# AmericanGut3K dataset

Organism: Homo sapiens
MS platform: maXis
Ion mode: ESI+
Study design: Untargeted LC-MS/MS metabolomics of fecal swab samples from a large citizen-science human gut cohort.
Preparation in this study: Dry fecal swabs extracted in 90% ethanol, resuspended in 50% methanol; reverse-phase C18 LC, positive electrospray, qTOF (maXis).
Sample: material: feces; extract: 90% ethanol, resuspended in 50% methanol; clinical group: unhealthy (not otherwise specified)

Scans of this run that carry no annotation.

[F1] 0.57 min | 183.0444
Peak m/z | relative abundance
:--- | :---
97.9682 | 828
113.9627 | 356
115.9797 | 156
119.0721 | 293
122.0699 | 175
126.0243 | 123
131.9749 | 175
136.0746 | 345
141.9582 | 936
147.0593 | 186
155.0544 | 182
159.9655 | 999
165.0779 | 186
166.0493 | 193

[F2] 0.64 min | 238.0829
Peak m/z | relative abundance
:--- | :---
109.0284 | 75
126.0682 | 65
130.0629 | 102
134.0354 | 67
151.0580 | 70
169.9330 | 62
192.0759 | 82
194.1295 | 82
210.0875 | 85
213.9209 | 110
221.0969 | 70
222.0543 | 92
231.9403 | 122
238.0829 | 999

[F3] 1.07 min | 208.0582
Peak m/z | relative abundance
:--- | :---
77.0606 | 46
87.0423 | 20
103.0359 | 128
103.0748 | 31
107.0666 | 22
128.0498 | 108
146.0596 | 999
147.0648 | 24
147.9071 | 24
148.0404 | 37
163.0966 | 166
166.9856 | 29
190.0475 | 95

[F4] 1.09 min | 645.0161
Peak m/z | relative abundance
:--- | :---
229.0220 | 403
258.1012 | 552
289.9416 | 417
296.0956 | 477
355.0750 | 447
379.8275 | 462
399.0035 | 477
411.1147 | 403
490.6588 | 432
545.0227 | 403
568.6136 | 447
582.0295 | 522
643.0092 | 403
645.0110 | 999

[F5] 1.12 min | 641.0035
Peak m/z | relative abundance
:--- | :---
251.9302 | 238
353.2221 | 200
366.1152 | 215
378.0134 | 230
395.9665 | 215
398.9738 | 238
428.9551 | 207
430.9911 | 223
454.5064 | 361
523.1451 | 338
562.9142 | 254
602.0231 | 676
622.0290 | 307
641.0027 | 999

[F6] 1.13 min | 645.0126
Peak m/z | relative abundance
:--- | :---
298.9867 | 259
354.0686 | 327
380.3868 | 307
414.1151 | 375
417.1445 | 250
419.9533 | 250
445.8875 | 240
497.0444 | 307
502.0052 | 307
514.7977 | 231
548.4526 | 327
621.8455 | 298
642.0532 | 461
645.0063 | 999

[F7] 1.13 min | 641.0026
Peak m/z | relative abundance
:--- | :---
253.9736 | 295
281.1147 | 166
318.0705 | 189
329.1335 | 212
340.9662 | 220
393.9239 | 182
394.9591 | 204
505.0020 | 280
522.7789 | 174
527.3762 | 182
533.5632 | 242
552.4509 | 204
602.0256 | 999
641.0029 | 976

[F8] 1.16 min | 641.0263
Peak m/z | relative abundance
:--- | :---
221.9408 | 173
230.9076 | 184
250.9830 | 140
331.9568 | 156
334.7750 | 184
364.0119 | 151
417.9740 | 128
454.0052 | 179
460.1637 | 123
510.4933 | 151
561.9374 | 179
601.9509 | 128
602.0250 | 999
615.9622 | 128

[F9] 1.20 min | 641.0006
Peak m/z | relative abundance
:--- | :---
268.9836 | 269
347.8925 | 430
361.2219 | 269
369.1509 | 311
371.0229 | 430
438.9366 | 354
460.0057 | 365
512.8386 | 269
518.0044 | 408
523.0040 | 269
582.0133 | 344
602.0176 | 999
622.0338 | 440
641.0071 | 924

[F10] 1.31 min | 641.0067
Peak m/z | relative abundance
:--- | :---
290.9519 | 252
320.9866 | 252
352.0242 | 242
365.0795 | 347
385.0830 | 263
435.1350 | 284
449.0204 | 315
489.9227 | 263
499.9867 | 273
505.0095 | 358
513.1600 | 231
602.0285 | 231
639.2791 | 347
641.0050 | 999

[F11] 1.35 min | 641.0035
Peak m/z | relative abundance
:--- | :---
199.9623 | 394
225.1067 | 355
250.0209 | 342
275.0831 | 552
363.1625 | 342
503.0037 | 434
525.1541 | 342
544.3587 | 342
602.0131 | 999
620.0358 | 355
620.6333 | 355
623.0453 | 447
628.2566 | 394
640.9992 | 986

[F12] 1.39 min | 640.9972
Peak m/z | relative abundance
:--- | :---
89.0232 | 298
259.0191 | 288
266.9219 | 230
272.0441 | 221
331.9471 | 240
378.1154 | 230
507.1126 | 317
542.0031 | 442
570.7844 | 288
582.0020 | 279
592.1501 | 221
602.0194 | 999
638.1405 | 250
640.9966 | 960

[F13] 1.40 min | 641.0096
Peak m/z | relative abundance
:--- | :---
231.0628 | 180
317.7965 | 244
318.9931 | 208
342.9887 | 201
346.9017 | 194
457.1127 | 223
465.5081 | 194
519.0333 | 309
558.1760 | 201
562.0066 | 352
602.0092 | 532
602.0440 | 331
621.9717 | 187
641.0112 | 999

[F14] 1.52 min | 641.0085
Peak m/z | relative abundance
:--- | :---
185.9484 | 325
196.0877 | 287
267.9896 | 275
286.9817 | 287
298.9432 | 275
310.7900 | 300
313.2059 | 275
421.1225 | 450
456.9624 | 375
467.0775 | 375
559.8854 | 300
559.9321 | 312
602.0211 | 999
641.0003 | 787

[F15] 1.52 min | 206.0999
Peak m/z | relative abundance
:--- | :---
117.0710 | 32
118.0392 | 28
118.0670 | 100
119.0682 | 32
130.0554 | 27
132.0818 | 67
142.0666 | 43
144.0792 | 34
146.0610 | 310
147.0605 | 32
159.0894 | 112
170.0606 | 30
188.0702 | 999
189.0735 | 72

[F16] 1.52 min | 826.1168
Peak m/z | relative abundance
:--- | :---
205.0964 | 278
228.9123 | 86
246.9220 | 86
353.9665 | 105
440.0504 | 86
453.9608 | 96
470.1614 | 102
477.9815 | 166
500.4409 | 92
518.0038 | 99
558.1333 | 117
622.0296 | 999
623.0253 | 166
644.0250 | 130

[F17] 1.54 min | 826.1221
Peak m/z | relative abundance
:--- | :---
145.0695 | 51
146.0607 | 84
188.0719 | 204
202.0690 | 45
205.0969 | 304
206.1029 | 134
361.2659 | 81
393.9651 | 67
477.9836 | 49
535.1637 | 43
622.0331 | 999
623.0299 | 220
696.9531 | 41
717.0340 | 43

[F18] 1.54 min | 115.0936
Peak m/z | relative abundance
:--- | :---
79.0518 | 364
90.9470 | 999
96.0857 | 472
115.0920 | 594

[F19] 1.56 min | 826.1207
Peak m/z | relative abundance
:--- | :---
182.9701 | 52
188.0715 | 308
205.0966 | 149
206.0999 | 79
269.9348 | 68
337.2144 | 49
476.0072 | 56
477.9788 | 56
525.1306 | 50
540.0137 | 120
622.0275 | 999
623.0234 | 91
624.0405 | 68
728.1407 | 74

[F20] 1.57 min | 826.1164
Peak m/z | relative abundance
:--- | :---
146.0608 | 72
185.9494 | 52
188.0737 | 116
205.0971 | 551
426.2939 | 52
471.3101 | 61
540.0110 | 170
558.0118 | 130
622.0291 | 999
623.0336 | 188
644.0018 | 56
664.8589 | 60
686.0125 | 58
787.1715 | 61

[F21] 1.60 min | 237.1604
Peak m/z | relative abundance
:--- | :---
118.0526 | 222
121.0472 | 176
125.0378 | 240
127.0745 | 296
149.0580 | 176
161.0614 | 176
162.0656 | 805
169.9336 | 250
190.0612 | 999
191.0880 | 176
216.0168 | 388
218.0553 | 536
219.0569 | 259
234.0586 | 176

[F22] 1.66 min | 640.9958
Peak m/z | relative abundance
:--- | :---
152.0566 | 219
268.9235 | 219
288.9260 | 430
309.0571 | 202
334.9098 | 228
376.9987 | 254
459.9709 | 210
474.2324 | 245
499.9941 | 342
523.2058 | 219
538.0118 | 210
541.9880 | 210
602.0313 | 263
640.9986 | 999

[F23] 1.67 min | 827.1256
Peak m/z | relative abundance
:--- | :---
188.0724 | 242
205.0976 | 185
289.9433 | 50
310.2286 | 61
331.9544 | 54
368.9627 | 42
455.9878 | 58
540.0081 | 97
558.0305 | 78
622.0309 | 999
623.0337 | 130
644.0374 | 46
728.8511 | 65
736.4751 | 46

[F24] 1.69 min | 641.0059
Peak m/z | relative abundance
:--- | :---
144.0834 | 648
213.1081 | 666
283.1191 | 543
291.9362 | 456
337.9789 | 561
395.2354 | 631
451.5165 | 561
457.1429 | 508
582.0247 | 491
602.0155 | 543
603.0245 | 754
625.0270 | 491
630.9821 | 491
641.0043 | 999

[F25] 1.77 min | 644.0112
Peak m/z | relative abundance
:--- | :---
118.0079 | 36
328.9966 | 36
337.9571 | 39
354.9669 | 33
453.8698 | 39
494.1258 | 39
553.0588 | 64
562.0085 | 47
601.9749 | 43
602.0339 | 43
641.0011 | 177
641.2222 | 42
641.5162 | 42
644.0105 | 999

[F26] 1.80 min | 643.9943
Peak m/z | relative abundance
:--- | :---
129.0659 | 403
152.1242 | 317
249.9291 | 538
270.1994 | 298
401.0970 | 384
456.9984 | 336
479.9925 | 451
533.3875 | 317
549.6691 | 317
562.0156 | 374
602.0206 | 768
603.0352 | 720
641.0065 | 999
641.4995 | 663

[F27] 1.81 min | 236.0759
Peak m/z | relative abundance
:--- | :---
120.0438 | 150
137.1085 | 495
148.0249 | 155
149.0564 | 131
162.0683 | 291
163.0258 | 218
175.9208 | 121
183.9351 | 150
190.0604 | 999
192.0429 | 160
218.0566 | 689
225.0673 | 136
231.9270 | 136
233.0506 | 218

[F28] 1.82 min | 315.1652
Peak m/z | relative abundance
:--- | :---
99.9903 | 101
132.1026 | 67
143.0684 | 88
151.1095 | 72
185.1261 | 128
187.1074 | 128
217.1296 | 75
225.1296 | 64
246.0623 | 101
271.1965 | 77
275.0498 | 75
295.1033 | 136
299.1967 | 88
315.1691 | 999

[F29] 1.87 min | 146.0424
Peak m/z | relative abundance
:--- | :---
116.9621 | 173
117.0374 | 163
129.0079 | 317
146.0439 | 999

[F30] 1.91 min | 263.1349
Peak m/z | relative abundance
:--- | :---
115.0518 | 30
128.1090 | 25
157.0179 | 23
163.0626 | 28
180.0054 | 26
190.9971 | 29
195.0775 | 33
202.0592 | 28
220.9736 | 30
228.1127 | 35
248.1340 | 27
261.0943 | 55
261.1307 | 999
263.1352 | 302

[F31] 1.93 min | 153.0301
Peak m/z | relative abundance
:--- | :---
91.0538 | 114
122.0411 | 99
133.0356 | 139
142.0335 | 398
143.0370 | 164
153.0336 | 999

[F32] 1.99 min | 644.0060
Peak m/z | relative abundance
:--- | :---
125.0495 | 116
208.9632 | 97
246.9169 | 78
265.9533 | 86
313.9376 | 78
371.9797 | 118
439.9690 | 127
479.5227 | 86
502.2058 | 78
602.0097 | 108
641.0046 | 482
641.4883 | 105
641.7125 | 97
644.0155 | 999

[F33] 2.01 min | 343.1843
Peak m/z | relative abundance
:--- | :---
112.0477 | 82
140.0810 | 82
166.0854 | 85
167.0865 | 85
180.1108 | 114
185.0914 | 104
186.1159 | 104
213.0872 | 150
236.9957 | 91
240.1219 | 104
278.0651 | 104
324.1869 | 95
341.1820 | 104
343.1831 | 999

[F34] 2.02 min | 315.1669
Peak m/z | relative abundance
:--- | :---
163.1209 | 88
183.1175 | 98
196.0950 | 109
197.0921 | 83
207.0791 | 106
215.1385 | 78
224.1009 | 80
225.0886 | 80
271.1603 | 93
281.1613 | 142
297.1600 | 116
298.1311 | 85
313.1768 | 93
315.1694 | 999

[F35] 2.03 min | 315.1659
Peak m/z | relative abundance
:--- | :---
125.0676 | 66
136.9387 | 79
174.0973 | 68
175.0944 | 90
207.0694 | 107
224.1313 | 60
265.0830 | 60
268.1735 | 60
288.7584 | 64
297.1580 | 233
298.1226 | 62
304.0850 | 71
313.1838 | 128
315.1646 | 999

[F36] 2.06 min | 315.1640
Peak m/z | relative abundance
:--- | :---
139.0849 | 103
145.0499 | 77
196.0921 | 80
199.0959 | 77
211.0700 | 77
253.1172 | 126
263.0742 | 80
279.1488 | 95
287.1714 | 85
297.1332 | 90
299.7681 | 116
313.1760 | 126
313.2209 | 85
315.1668 | 999

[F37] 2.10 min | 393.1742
Peak m/z | relative abundance
:--- | :---
236.0004 | 54
237.0549 | 61
241.0796 | 63
253.1588 | 65
269.0916 | 63
293.0298 | 76
303.0475 | 54
304.1781 | 61
348.7125 | 72
350.9001 | 59
355.9643 | 57
360.0166 | 65
391.1622 | 298
393.1747 | 999

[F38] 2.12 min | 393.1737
Peak m/z | relative abundance
:--- | :---
143.0685 | 65
150.9738 | 65
180.8924 | 62
188.0249 | 85
272.0607 | 62
297.9526 | 73
297.9877 | 62
301.1122 | 79
318.0547 | 83
358.1125 | 85
391.1064 | 69
391.1389 | 62
391.1762 | 123
393.1696 | 999

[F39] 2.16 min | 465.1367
Peak m/z | relative abundance
:--- | :---
162.0858 | 113
239.1017 | 84
239.1573 | 79
253.1024 | 71
283.1763 | 82
307.1709 | 118
317.1486 | 87
359.6502 | 79
386.2354 | 84
390.1560 | 87
430.1733 | 89
450.2874 | 74
462.1593 | 95
465.1375 | 999

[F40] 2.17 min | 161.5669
Peak m/z | relative abundance
:--- | :---
98.9742 | 93
119.0010 | 102
126.0430 | 804
128.0406 | 151
131.9752 | 89
134.9948 | 164
135.0462 | 129
139.0519 | 999
139.1723 | 151
143.0059 | 111
145.0210 | 75
148.0577 | 524
159.0308 | 102

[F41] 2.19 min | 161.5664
Peak m/z | relative abundance
:--- | :---
87.0439 | 84
91.0216 | 108
100.0283 | 108
100.9925 | 182
119.0025 | 168
122.0398 | 98
124.0408 | 81
126.0422 | 831
135.0500 | 141
139.0489 | 343
145.0167 | 323
147.0314 | 108
148.0379 | 135
148.0569 | 999

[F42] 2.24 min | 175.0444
Peak m/z | relative abundance
:--- | :---
117.1584 | 15
120.0258 | 37
120.0807 | 14
126.0416 | 15
127.0245 | 14
133.0321 | 86
137.0239 | 17
141.0457 | 20
142.0378 | 17
146.0410 | 209
150.9958 | 18
155.0476 | 291
163.0285 | 19
175.0450 | 999

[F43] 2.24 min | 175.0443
Peak m/z | relative abundance
:--- | :---
74.9747 | 13
98.0129 | 13
117.0277 | 8
120.0261 | 13
126.0436 | 34
132.9815 | 9
133.0339 | 32
137.0380 | 11
146.0428 | 118
146.0676 | 9
150.9913 | 12
151.0286 | 11
155.0457 | 162
175.0435 | 999

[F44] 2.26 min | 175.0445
Peak m/z | relative abundance
:--- | :---
98.0064 | 46
100.0330 | 50
106.9974 | 46
117.0698 | 46
126.0441 | 79
133.0352 | 288
133.9267 | 34
142.0405 | 41
146.0404 | 245
155.0465 | 218
161.8305 | 56
162.0290 | 29
175.0451 | 999

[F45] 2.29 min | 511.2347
Peak m/z | relative abundance
:--- | :---
113.0188 | 78
137.8652 | 76
164.0314 | 90
189.0892 | 90
236.1130 | 92
297.0382 | 83
301.0944 | 83
349.1907 | 206
350.1883 | 102
439.1690 | 85
460.2278 | 78
508.2036 | 156
509.1651 | 741
511.2325 | 999

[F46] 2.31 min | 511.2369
Peak m/z | relative abundance
:--- | :---
190.1198 | 71
237.1269 | 66
277.1637 | 90
305.1096 | 64
306.1429 | 84
335.0310 | 96
349.1777 | 174
350.0407 | 66
372.0870 | 73
391.0557 | 69
409.1371 | 92
493.1861 | 88
509.1639 | 710
511.2378 | 999

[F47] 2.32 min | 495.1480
Peak m/z | relative abundance
:--- | :---
114.0535 | 109
212.9070 | 54
235.0720 | 49
284.1275 | 69
290.1035 | 47
313.1160 | 55
343.1363 | 67
371.1782 | 75
397.0601 | 65
475.1642 | 57
475.2032 | 49
488.0838 | 52
493.2201 | 144
495.1463 | 999

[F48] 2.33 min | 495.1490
Peak m/z | relative abundance
:--- | :---
119.0820 | 59
120.0808 | 59
131.0842 | 53
151.0718 | 60
153.0642 | 57
247.0632 | 59
271.1141 | 60
277.1634 | 72
375.2031 | 112
393.1147 | 50
492.2498 | 79
493.1761 | 145
493.2353 | 147
495.1453 | 999

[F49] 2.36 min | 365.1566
Peak m/z | relative abundance
:--- | :---
189.0451 | 17
207.0470 | 13
232.0730 | 12
254.0779 | 12
269.1173 | 12
274.1476 | 9
277.1075 | 17
302.1337 | 10
305.1538 | 25
305.2441 | 9
306.0599 | 9
350.1405 | 11
363.1606 | 206
365.1561 | 999

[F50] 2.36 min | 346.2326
Peak m/z | relative abundance
:--- | :---
89.0598 | 486
90.0628 | 34
133.0857 | 480
134.0890 | 54
177.1125 | 202
178.1160 | 26
183.0779 | 51
221.1382 | 51
239.1483 | 43
283.1762 | 43
327.2017 | 999
328.2049 | 308
329.2051 | 48
344.2285 | 59

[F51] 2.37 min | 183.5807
Peak m/z | relative abundance
:--- | :---
95.0483 | 51
100.9902 | 61
113.9641 | 55
126.0444 | 158
139.0522 | 251
142.9603 | 48
145.0172 | 161
148.0561 | 287
159.9685 | 182
161.0657 | 999
162.0684 | 62
163.0258 | 159
163.0708 | 51
181.0392 | 69

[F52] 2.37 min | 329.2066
Peak m/z | relative abundance
:--- | :---
89.0598 | 878
90.0631 | 60
107.0708 | 26
133.0858 | 999
134.0891 | 90
177.1120 | 430
178.1156 | 56
195.1230 | 29
221.1384 | 91
239.1487 | 74
283.1751 | 74
327.2012 | 933
329.2077 | 48

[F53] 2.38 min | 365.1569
Peak m/z | relative abundance
:--- | :---
305.1575 | 119
306.1607 | 23
363.1621 | 999
365.1579 | 300

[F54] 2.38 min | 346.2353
Peak m/z | relative abundance
:--- | :---
89.0598 | 450
90.0624 | 27
133.0856 | 453
134.0882 | 49
177.1117 | 198
178.1157 | 27
183.0777 | 68
221.1380 | 54
239.1491 | 37
283.1754 | 27
327.2007 | 999
328.2045 | 306
329.2054 | 55
344.2262 | 55

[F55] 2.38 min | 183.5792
Peak m/z | relative abundance
:--- | :---
100.9909 | 52
113.9250 | 51
113.9660 | 83
126.0404 | 64
131.9756 | 60
137.0113 | 54
139.0515 | 504
145.0189 | 114
148.0579 | 313
159.9702 | 157
161.0652 | 999
163.0263 | 130
180.1636 | 48
181.0454 | 54

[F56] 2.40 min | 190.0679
Peak m/z | relative abundance
:--- | :---
130.0463 | 42
137.0321 | 33
139.0372 | 34
139.0514 | 39
145.0188 | 35
147.0549 | 21
148.0508 | 56
149.9545 | 21
152.0587 | 26
160.9887 | 33
161.0641 | 402
162.0711 | 32
168.0543 | 80
190.0663 | 999

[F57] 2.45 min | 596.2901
Peak m/z | relative abundance
:--- | :---
184.0867 | 44
309.1466 | 46
309.1653 | 66
310.1663 | 67
353.1446 | 39
393.1978 | 39
394.2335 | 38
395.1412 | 50
398.6766 | 36
417.1303 | 40
565.4862 | 50
579.2299 | 43
594.2913 | 62
596.2890 | 999

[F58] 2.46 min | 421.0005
Peak m/z | relative abundance
:--- | :---
165.0145 | 121
199.0561 | 87
207.1575 | 79
221.0166 | 176
223.0125 | 72
229.0689 | 87
240.9815 | 172
252.1084 | 94
263.0968 | 87
364.6855 | 87
412.1696 | 81
418.1571 | 91
419.0064 | 999
420.9986 | 961

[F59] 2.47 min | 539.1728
Peak m/z | relative abundance
:--- | :---
126.0899 | 42
208.0996 | 45
217.0508 | 48
239.0856 | 69
258.1106 | 51
278.1156 | 52
350.1582 | 51
372.2226 | 47
437.2392 | 56
500.2052 | 46
537.1544 | 50
537.2242 | 56
537.2833 | 70
539.1752 | 999

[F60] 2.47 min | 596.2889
Peak m/z | relative abundance
:--- | :---
173.9606 | 89
187.1104 | 82
233.1555 | 82
261.2707 | 82
281.1319 | 82
289.0726 | 87
309.1711 | 999
393.2130 | 486
402.1430 | 89
446.2584 | 76
527.1798 | 76
540.2628 | 73
594.2986 | 103
596.2892 | 861

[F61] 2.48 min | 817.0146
Peak m/z | relative abundance
:--- | :---
136.9325 | 46
221.0169 | 141
223.0192 | 52
238.9807 | 79
329.9910 | 39
418.2071 | 42
419.0020 | 999
420.0076 | 264
420.9366 | 63
421.0010 | 896
422.0035 | 130
422.9985 | 241
423.9929 | 47
617.5016 | 45

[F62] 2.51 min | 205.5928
Peak m/z | relative abundance
:--- | :---
118.9997 | 71
126.0432 | 46
139.0501 | 92
145.0180 | 92
148.0559 | 60
152.0596 | 46
161.0655 | 572
163.0273 | 207
174.0723 | 89
181.0365 | 122
183.0785 | 999
184.0793 | 45
185.0726 | 68
189.0422 | 124

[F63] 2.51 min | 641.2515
Peak m/z | relative abundance
:--- | :---
89.0599 | 173
133.0856 | 259
156.0117 | 113
177.1116 | 94
221.1376 | 23
271.0310 | 122
271.1436 | 23
371.2276 | 999
372.2322 | 154
373.2341 | 27

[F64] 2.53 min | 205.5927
Peak m/z | relative abundance
:--- | :---
120.0841 | 48
124.9893 | 80
126.0442 | 122
139.0511 | 282
145.0196 | 170
148.0572 | 83
159.0351 | 65
161.0646 | 979
163.0255 | 226
181.0378 | 205
182.1000 | 48
183.0784 | 999
184.0814 | 84
189.0450 | 216

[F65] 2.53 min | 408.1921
Peak m/z | relative abundance
:--- | :---
349.1837 | 589
350.1855 | 116
351.1894 | 29
408.1930 | 999

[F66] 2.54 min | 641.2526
Peak m/z | relative abundance
:--- | :---
89.0602 | 155
133.0858 | 303
156.0108 | 111
177.1133 | 108
221.1380 | 34
239.1501 | 27
271.0332 | 137
272.0289 | 28
273.0298 | 25
371.2264 | 999
372.2321 | 160
373.2308 | 40

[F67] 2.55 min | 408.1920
Peak m/z | relative abundance
:--- | :---
349.1840 | 557
350.1860 | 105
408.1916 | 999

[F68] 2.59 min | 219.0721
Peak m/z | relative abundance
:--- | :---
107.0426 | 68
126.0431 | 59
139.0510 | 144
139.0802 | 63
146.0412 | 207
155.0472 | 99
158.8616 | 85
160.0580 | 73
161.0670 | 59
162.0636 | 118
163.0531 | 96
168.0525 | 148
190.0656 | 271
219.0693 | 999

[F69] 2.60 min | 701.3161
Peak m/z | relative abundance
:--- | :---
109.0355 | 112
117.0580 | 116
171.0876 | 122
196.8518 | 109
248.0204 | 125
291.1612 | 112
343.0469 | 116
345.0661 | 125
349.0734 | 129
385.1500 | 145
603.8863 | 103
698.3245 | 135
699.2270 | 103
701.3213 | 999

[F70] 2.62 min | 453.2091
Peak m/z | relative abundance
:--- | :---
84.0824 | 11
86.9750 | 8
133.0666 | 8
219.2104 | 9
231.0561 | 10
235.0664 | 8
254.0644 | 11
308.1987 | 9
394.1220 | 10
401.7954 | 8
424.1209 | 9
427.2031 | 8
451.2164 | 82
453.2085 | 999

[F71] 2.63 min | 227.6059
Peak m/z | relative abundance
:--- | :---
126.0416 | 43
139.0509 | 108
145.0191 | 60
161.0638 | 325
163.0259 | 142
174.0702 | 52
181.0381 | 197
183.0792 | 401
189.0409 | 101
205.0911 | 999
207.0535 | 340
208.0599 | 41
218.1016 | 47
225.0622 | 94

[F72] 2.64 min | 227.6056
Peak m/z | relative abundance
:--- | :---
126.0424 | 48
139.0528 | 112
145.0164 | 107
148.0564 | 62
161.0646 | 464
163.0280 | 131
174.0724 | 41
181.0385 | 121
183.0789 | 379
189.0432 | 116
196.0870 | 38
205.0910 | 999
207.0552 | 291
225.0636 | 77

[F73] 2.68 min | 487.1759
Peak m/z | relative abundance
:--- | :---
133.0857 | 35
231.0658 | 26
254.1357 | 22
276.0802 | 21
327.1473 | 36
381.1654 | 25
429.1704 | 366
430.1827 | 65
443.2071 | 40
472.2814 | 26
484.1686 | 33
484.2316 | 28
485.1681 | 27
487.1754 | 999

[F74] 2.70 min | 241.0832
Peak m/z | relative abundance
:--- | :---
139.0506 | 154
146.0413 | 135
152.0609 | 107
155.0452 | 70
159.0539 | 93
161.0671 | 269
168.0544 | 114
181.0640 | 59
183.0802 | 74
190.0687 | 166
203.0737 | 169
212.0775 | 104
221.0601 | 55
241.0835 | 999

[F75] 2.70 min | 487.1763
Peak m/z | relative abundance
:--- | :---
193.0524 | 42
229.1530 | 38
233.0993 | 33
345.1348 | 30
361.1810 | 28
429.1731 | 322
430.1654 | 51
443.2084 | 43
456.1958 | 27
467.1497 | 27
467.1700 | 32
467.2217 | 28
485.1534 | 30
487.1762 | 999

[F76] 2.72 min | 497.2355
Peak m/z | relative abundance
:--- | :---
221.0924 | 7
250.2378 | 6
251.0450 | 5
278.7134 | 6
321.1191 | 6
350.1470 | 5
419.1902 | 6
452.2343 | 7
478.2143 | 5
494.2159 | 24
495.2397 | 83
497.2364 | 999

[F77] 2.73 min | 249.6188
Peak m/z | relative abundance
:--- | :---
139.0512 | 134
145.0176 | 223
161.0658 | 344
163.0279 | 274
174.0741 | 195
181.0403 | 137
183.0779 | 299
189.0446 | 199
196.0860 | 112
205.0922 | 367
207.0544 | 444
225.0640 | 125
227.1046 | 999
233.0705 | 321

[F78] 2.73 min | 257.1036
Peak m/z | relative abundance
:--- | :---
116.9625 | 72
132.9629 | 83
138.0343 | 181
147.0394 | 384
160.0463 | 274
178.1331 | 49
179.0006 | 105
182.0582 | 111
204.0722 | 245
205.0153 | 182
226.0415 | 54
235.0876 | 223
249.0397 | 180
257.1048 | 999

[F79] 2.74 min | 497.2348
Peak m/z | relative abundance
:--- | :---
437.2412 | 103
495.2417 | 896
497.2354 | 999

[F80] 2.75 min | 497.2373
Peak m/z | relative abundance
:--- | :---
437.2360 | 132
495.2411 | 999
497.2396 | 127

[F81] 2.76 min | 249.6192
Peak m/z | relative abundance
:--- | :---
89.0629 | 147
139.0565 | 128
145.0210 | 210
161.0665 | 511
163.0284 | 290
174.0697 | 79
183.0748 | 260
189.0465 | 151
196.0847 | 70
205.0902 | 423
207.0545 | 406
225.0619 | 67
227.1044 | 999
233.0694 | 272

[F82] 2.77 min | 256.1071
Peak m/z | relative abundance
:--- | :---
139.0537 | 105
152.0585 | 91
161.0645 | 245
163.0268 | 85
168.0558 | 104
177.0433 | 114
177.0625 | 84
183.0770 | 101
204.0682 | 89
205.0959 | 117
227.1075 | 195
233.0698 | 94
251.0795 | 91
256.1084 | 999

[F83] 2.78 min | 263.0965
Peak m/z | relative abundance
:--- | :---
139.0512 | 231
146.0431 | 244
155.0476 | 134
159.0523 | 163
168.0543 | 544
181.0627 | 197
183.0778 | 103
190.0695 | 176
203.0789 | 265
207.0533 | 151
212.0833 | 211
225.0861 | 106
240.0909 | 154
263.0967 | 999

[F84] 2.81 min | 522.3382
Peak m/z | relative abundance
:--- | :---
87.0443 | 35
89.0599 | 453
133.0859 | 480
134.0890 | 33
177.1120 | 226
221.1381 | 68
265.1636 | 40
271.1306 | 110
309.1920 | 30
503.3065 | 999
504.3091 | 212
505.3110 | 51
520.3327 | 899
522.3373 | 47

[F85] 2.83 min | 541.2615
Peak m/z | relative abundance
:--- | :---
215.1379 | 7
218.9629 | 6
271.1336 | 10
363.1674 | 7
365.6667 | 6
394.7016 | 6
481.2645 | 34
482.2641 | 9
539.1590 | 6
539.2093 | 11
539.2679 | 278
541.2621 | 999

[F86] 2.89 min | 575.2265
Peak m/z | relative abundance
:--- | :---
89.0588 | 37
184.1128 | 21
342.1580 | 28
365.9995 | 20
374.0268 | 23
405.1315 | 23
473.2008 | 22
517.2265 | 59
518.2172 | 29
571.3249 | 87
572.2174 | 48
572.3242 | 999
573.3305 | 164
575.2284 | 364

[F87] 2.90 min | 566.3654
Peak m/z | relative abundance
:--- | :---
87.0443 | 34
89.0600 | 357
133.0858 | 368
177.1121 | 163
221.1379 | 45
265.1645 | 28
293.1440 | 47
309.1898 | 26
353.2164 | 22
547.3327 | 672
548.3359 | 162
549.3393 | 39
564.3593 | 999
566.3639 | 58

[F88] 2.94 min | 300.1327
Peak m/z | relative abundance
:--- | :---
145.0151 | 111
146.0411 | 113
155.0505 | 150
160.0467 | 89
168.0543 | 198
181.0617 | 117
183.0816 | 109
205.0209 | 89
218.1003 | 135
225.0856 | 164
247.1021 | 113
249.1153 | 160
251.0816 | 107
300.1295 | 999

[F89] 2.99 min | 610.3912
Peak m/z | relative abundance
:--- | :---
87.0441 | 27
89.0598 | 306
133.0859 | 280
134.0894 | 22
177.1121 | 126
221.1382 | 38
591.3589 | 464
592.3610 | 136
593.3635 | 29
608.3851 | 999
610.3908 | 62

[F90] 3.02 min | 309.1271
Peak m/z | relative abundance
:--- | :---
89.0592 | 640
100.0380 | 416
128.0529 | 485
133.0839 | 296
136.0752 | 314
138.0904 | 180
144.0767 | 431
164.0603 | 194
166.0888 | 170
174.0571 | 999
177.1032 | 182
189.1032 | 200
307.1763 | 203
309.1251 | 948

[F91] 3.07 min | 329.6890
Peak m/z | relative abundance
:--- | :---
89.0598 | 999
122.0639 | 57
133.0857 | 500
144.0770 | 517
160.0413 | 80
166.0914 | 407
175.0932 | 63
177.1122 | 301
188.1035 | 131
210.1143 | 149
221.1361 | 64
232.1308 | 57
287.1432 | 131
295.0964 | 66
